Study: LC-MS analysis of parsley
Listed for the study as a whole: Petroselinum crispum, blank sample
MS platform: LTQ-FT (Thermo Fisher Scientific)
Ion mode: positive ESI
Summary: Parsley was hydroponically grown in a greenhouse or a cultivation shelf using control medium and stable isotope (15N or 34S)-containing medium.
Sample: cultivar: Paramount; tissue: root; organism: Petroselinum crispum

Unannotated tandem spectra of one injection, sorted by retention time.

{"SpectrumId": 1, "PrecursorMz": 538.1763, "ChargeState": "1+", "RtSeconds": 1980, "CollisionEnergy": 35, "masses": [529.3074,521.2446,520.6050,519.3979,502.8524,502.2029,492.0391,483.4019,479.1978,473.8103,472.7877,462.2621,456.7742,433.7248,421.4959,407.2142,401.2567,371.1326,361.3983,358.3445,336.2939,334.3540,329.2299,302.8313,248.7643,237.1409,219.0858,207.0715], "heights": [99,46,100,74,32,29,29,68,29,58,27,19,71,43,29,34,19,27,64,24,45,35,45,24,37,34,35,22]}

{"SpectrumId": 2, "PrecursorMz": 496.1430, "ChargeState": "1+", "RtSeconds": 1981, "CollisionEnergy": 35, "masses": [487.2813,479.2580,478.5504,459.4900,441.3303,421.9120,363.2393,356.1701,347.1331,339.0135,321.0128,320.1879,318.1462,303.2653,285.2785,242.8131,179.8241,162.9716,158.9104,144.9384], "heights": [11,6,8,3,5,6,5,50,7,81,100,62,5,6,4,5,6,42,7,10]}

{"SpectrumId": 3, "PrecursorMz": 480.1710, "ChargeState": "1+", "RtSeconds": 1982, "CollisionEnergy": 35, "masses": [472.1756,471.4476,466.7347,464.0492,463.2108,462.5202,452.8523,451.3889,449.0971,445.2021,410.8214,391.0472,357.3666,351.3292,349.1025,346.8873,345.3375,333.1693,331.3202,327.1617,316.9708,313.2001,284.8508,281.2787,275.2266,272.9898,256.9250,232.2113], "heights": [20,9,9,13,100,40,6,8,6,14,5,9,6,23,6,5,5,5,8,5,8,6,6,4,4,5,11,8]}

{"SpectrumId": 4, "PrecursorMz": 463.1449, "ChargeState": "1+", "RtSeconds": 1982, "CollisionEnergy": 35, "masses": [445.1936,419.3353,417.2398,409.3034,391.2560,377.3111,370.9215,352.7950,332.9539,301.1820,286.2176,283.1857,205.1046,176.9346,157.1235], "heights": [100,50,66,15,77,19,13,45,18,74,16,25,23,29,11]}

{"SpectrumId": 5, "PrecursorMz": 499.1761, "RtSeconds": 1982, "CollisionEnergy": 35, "masses": [490.9370,489.6913,481.2260,480.3402,474.1519,463.3622,455.1946,451.1494,450.3999,431.3221,430.4689,425.2761,416.7947,410.4285,409.1466,342.0444,337.3514,333.0786,301.1190,297.3651,279.2251,258.8087,257.0691,231.0818,191.0313,171.0500], "heights": [5,8,100,8,5,25,18,9,4,7,9,6,5,4,7,5,11,9,5,7,11,4,3,4,3,3]}

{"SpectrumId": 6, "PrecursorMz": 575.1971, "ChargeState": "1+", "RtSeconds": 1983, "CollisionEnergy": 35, "masses": [557.3688,556.5604,534.0732,499.0383,493.2068,475.9564,469.4608,463.3398,359.3195,329.0087,275.1288,237.0475,163.0298], "heights": [15,3,15,6,5,11,3,6,4,8,6,100,13]}

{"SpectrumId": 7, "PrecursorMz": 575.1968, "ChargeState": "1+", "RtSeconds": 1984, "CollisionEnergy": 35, "masses": [566.8162,557.0787,556.0505,534.2651,513.4667,475.9662,443.2754,413.4156,399.1132,395.3829,279.2204,237.1097,219.0367,201.0560,175.0910,163.0521], "heights": [4,13,5,5,3,6,3,6,7,4,4,100,9,5,3,11]}

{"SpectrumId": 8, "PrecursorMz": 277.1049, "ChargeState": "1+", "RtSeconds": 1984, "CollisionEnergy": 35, "masses": [259.0688,241.0161,235.1960,191.1146,186.8977,172.9760,145.0651,130.9039,127.0040], "heights": [45,9,17,62,4,100,89,8,9]}

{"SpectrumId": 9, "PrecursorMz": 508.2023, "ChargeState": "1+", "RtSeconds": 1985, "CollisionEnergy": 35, "masses": [499.6665,490.0422,489.3694,448.1483,443.3568,403.7528,396.0593,378.4359,376.2974,374.1380,346.2744,345.3511,341.0920,330.8419,322.0755,300.8892,297.3481,295.2664,283.1198,259.0303,247.1667,241.0053,213.1112,183.0229,168.9680], "heights": [10,16,19,12,14,11,36,16,17,9,10,14,8,86,38,23,8,10,12,9,15,14,8,11,100]}

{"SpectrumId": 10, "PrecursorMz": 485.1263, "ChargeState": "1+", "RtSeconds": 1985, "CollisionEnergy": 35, "masses": [467.3563,397.0597,317.1927], "heights": [6,4,100]}

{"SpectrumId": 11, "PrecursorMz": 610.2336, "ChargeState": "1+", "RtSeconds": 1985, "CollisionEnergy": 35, "masses": [575.0474,572.5809,544.5844,527.5948,520.3088,494.3694,478.2288,477.5486,473.3226,451.4921,450.8732,448.4882,430.9769,424.1435,407.1124,400.0701,365.2670,362.0144,361.1260,347.3970,341.9141,303.9277,267.0211,251.3159,237.0303,219.2377,214.9832,189.2232], "heights": [100,8,10,10,9,8,19,22,8,9,9,15,8,7,8,13,7,6,9,9,7,10,7,8,50,7,13,7]}

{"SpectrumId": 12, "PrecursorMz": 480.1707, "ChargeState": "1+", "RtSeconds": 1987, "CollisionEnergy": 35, "masses": [471.2526,466.3619,463.1614,462.4157,461.4731,460.7835,457.8822,455.1718,449.2152,430.3274,429.4933,422.1759,421.3980,414.8879,403.3376,400.2469,358.1201,350.1354,346.0559,344.9402,333.9399,314.3403,311.2328,283.0473,259.0034,249.2594,247.2131,206.0618], "heights": [48,57,31,100,13,11,16,11,38,32,16,15,12,23,16,9,13,13,13,24,20,9,27,12,13,12,15,21]}
